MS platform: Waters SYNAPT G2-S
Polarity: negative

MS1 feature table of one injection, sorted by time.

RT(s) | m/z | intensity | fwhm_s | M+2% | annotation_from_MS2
441 | 567.315 | 2.9e4 | 25 | - |
441 | 224.061 | 5.4e3 | 32 | - |
441 | 431.226 | 3.9e3 | 17 | - |
441 | 253.180 | 3.6e3 | 13 | - |
441 | 315.180 | 2.5e3 | 25 | - |
441 | 299.185 | 2.5e3 | 17 | - |
444 | 291.159 | 1.8e4 | 21 | - | C17H23O4-
444 | 421.224 | 5.8e3 | 33 | - |
444 | 489.268 | 3.2e3 | 25 | - |
444 | 265.144 | 2.5e3 | 13 | - |
449 | 407.278 | 1.9e4 | 21 | - |
449 | 335.185 | 8.3e3 | 23 | - |
449 | 441.210 | 5.6e3 | 17 | - |
449 | 445.241 | 1.9e3 | 37 | - |
453 | 512.267 | 8.4e4 | 17 | 9 | C26H43NO7S [M-H]-
453 | 227.128 | 2.4e4 | 13 | - |
453 | 534.248 | 1.2e4 | 20 | - |
453 | 395.206 | 8.0e3 | 17 | - |
457 | 253.144 | 9.5e3 | 15 | - |
457 | 251.165 | 4.1e3 | 20 | - |
457 | 397.222 | 3.2e3 | 28 | - |
461 | 305.175 | 2.0e4 | 16 | - |
461 | 373.162 | 3.3e3 | 28 | - |
464 | 289.105 | 1.0e4 | 20 | - |
464 | 333.206 | 9.6e3 | 15 | - |
464 | 311.222 | 7.2e3 | 15 | - |
464 | 268.127 | 6.1e3 | 32 | - |
469 | 325.183 | 3.8e4 | 32 | 7 | C18H29O3S-
469 | 241.180 | 1.3e4 | 13 | - |
469 | 309.169 | 2.0e3 | 16 | - |
472 | 293.178 | 7.2e3 | 25 | - |
472 | 393.170 | 2.0e3 | 32 | - |
477 | 288.619 | 2.3e3 | 48 | - |
481 | 313.238 | 3.1e3 | 16 | - |
492 | 455.245 | 6.1e3 | 16 | - |
492 | 265.147 | 2.5e3 | 106 | - |
501 | 450.258 | 1.8e4 | 16 | - | LPE 16:1, C21H42NO7P [M-H]-
501 | 315.253 | 9.9e3 | 16 | - |
514 | 295.227 | 2.6e3 | 15 | - |
517 | 464.277 | 5.4e3 | 12 | - | LPE 17:1, C22H44NO7P [M-H]-
525 | 452.276 | 1.0e5 | 16 | - | LPE 16:0, C21H44NO7P [M-H]-
542 | 299.258 | 4.7e3 | 16 | - |
557 | 297.243 | 1.9e3 | 20 | - |
565 | 339.199 | 2.4e4 | 45 | 5 |
573 | 116.928 | 2.0e4 | 177 | - |
573 | 194.905 | 2.2e3 | 156 | - |
573 | 299.258 | 2.0e3 | 17 | - |
577 | 327.126 | 9.8e3 | 15 | - |
577 | 117.929 | 2.5e3 | 181 | - |
577 | 274.884 | 1.9e3 | 68 | - |
585 | 238.835 | 2.0e3 | 65 | - |
598 | 200.858 | 2.2e3 | 88 | - |
602 | 100.934 | 7.4e3 | 149 | - |
610 | 355.157 | 5.4e3 | 16 | - |
626 | 265.147 | 2.3e4 | 28 | 4 | C12H25O4S-
630 | 297.152 | 1.2e4 | 53 | 6 | C16H25O3S-
630 | 144.923 | 4.0e3 | 116 | - |
641 | 409.310 | 8.7e3 | 23 | - |
646 | 383.187 | 3.4e3 | 16 | - |
742 | 321.173 | 4.3e3 | 28 | 13 |
778 | 313.165 | 2.9e3 | 40 | - |
781 | 309.173 | 3.0e3 | 28 | - |
786 | 134.894 | 3.7e3 | 241 | - |
789 | 311.167 | 4.8e4 | 43 | 2 | C17H27O3S-
789 | 379.154 | 3.6e3 | 48 | 10 |
794 | 568.829 | 3.0e3 | 23 | - |
794 | 348.894 | 2.4e3 | 104 | - |
794 | 652.789 | 2.0e3 | 32 | - |
794 | 500.842 | 2.0e3 | 99 | - |
798 | 248.960 | 3.1e4 | 24 | - |
798 | 112.985 | 2.8e4 | 20 | 1 |
798 | 316.947 | 2.3e4 | 24 | - |
798 | 180.973 | 1.1e4 | 28 | - |
798 | 332.921 | 7.6e3 | 20 | - |
798 | 552.856 | 6.1e3 | 15 | 23 |
798 | 484.868 | 5.4e3 | 23 | - |
798 | 704.803 | 4.8e3 | 15 | 29 |
798 | 636.816 | 4.5e3 | 15 | 24 |
798 | 788.763 | 3.8e3 | 15 | - |
798 | 720.778 | 3.0e3 | 15 | 27 |
798 | 416.881 | 2.9e3 | 89 | - |
798 | 804.736 | 2.0e3 | 15 | 51 |
801 | 238.931 | 2.3e3 | 37 | - |
806 | 325.183 | 2.5e3 | 32 | - |
814 | 116.928 | 3.1e4 | 16 | - |
814 | 117.929 | 3.2e3 | 21 | - |
826 | 145.931 | 1.7e4 | 31 | 2 |
826 | 235.926 | 8.1e3 | 36 | - |
826 | 352.853 | 6.5e3 | 28 | - |
826 | 101.941 | 5.1e3 | 39 | - |
826 | 195.913 | 4.1e3 | 48 | - |
826 | 420.840 | 3.4e3 | 33 | - |
826 | 356.829 | 3.0e3 | 33 | - |
826 | 262.858 | 2.5e3 | 33 | - |
826 | 424.816 | 2.0e3 | 36 | - |
829 | 151.923 | 3.2e3 | 56 | - |
829 | 207.931 | 2.5e3 | 48 | - |
